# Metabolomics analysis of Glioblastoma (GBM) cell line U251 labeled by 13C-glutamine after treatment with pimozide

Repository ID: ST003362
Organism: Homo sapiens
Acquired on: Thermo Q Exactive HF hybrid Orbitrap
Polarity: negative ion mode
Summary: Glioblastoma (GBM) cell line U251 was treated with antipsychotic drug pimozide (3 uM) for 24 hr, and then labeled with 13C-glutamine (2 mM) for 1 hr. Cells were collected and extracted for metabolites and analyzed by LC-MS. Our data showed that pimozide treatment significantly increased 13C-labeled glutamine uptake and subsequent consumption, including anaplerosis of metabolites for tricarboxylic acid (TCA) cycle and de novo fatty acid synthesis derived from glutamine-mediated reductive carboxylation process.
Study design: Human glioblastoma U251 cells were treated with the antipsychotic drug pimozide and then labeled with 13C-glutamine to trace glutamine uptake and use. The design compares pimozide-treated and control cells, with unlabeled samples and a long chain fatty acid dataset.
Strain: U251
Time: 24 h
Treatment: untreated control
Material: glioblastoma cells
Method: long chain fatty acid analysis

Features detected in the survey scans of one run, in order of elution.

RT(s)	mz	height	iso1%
915	287.014	6.1e4	-
915	382.334	6.6e4	-
915	207.007	6.3e4	-
916	419.329	2.5e5	-
916	395.276	2.1e5	27
916	231.088	6.3e4	-
916	353.307	1.1e5	-
916	394.282	1.6e5	-
916	287.033	6.4e4	-
916	373.297	1.2e5	-
916	371.281	8.1e4	27
916	499.364	2.8e5	34
916	337.030	1.0e5	-
916	321.018	7.1e4	-
916	211.001	6.9e4	-
916	250.995	6.9e4	-
917	705.521	4.1e5	46
917	562.415	1.2e5	-
917	613.523	1.1e5	40
917	627.560	1.0e5	-
917	739.407	1.0e5	-
917	283.002	8.4e4	-
917	635.504	7.7e4	33
917	457.228	7.3e4	-
917	271.002	7.3e4	-
917	432.193	7.1e4	-
917	253.083	6.4e4	-
917	448.996	6.3e4	-
917	368.998	6.3e4	-
917	387.312	1.4e5	27
917	264.992	9.2e4	-
917	443.296	1.3e5	-
917	413.268	4.0e5	26
917	416.242	6.4e4	-
918	450.323	1.6e5	40
918	367.242	6.6e4	-
918	377.270	3.0e5	25
918	663.537	2.3e5	49
918	739.591	1.1e5	60
918	685.520	1.0e5	49
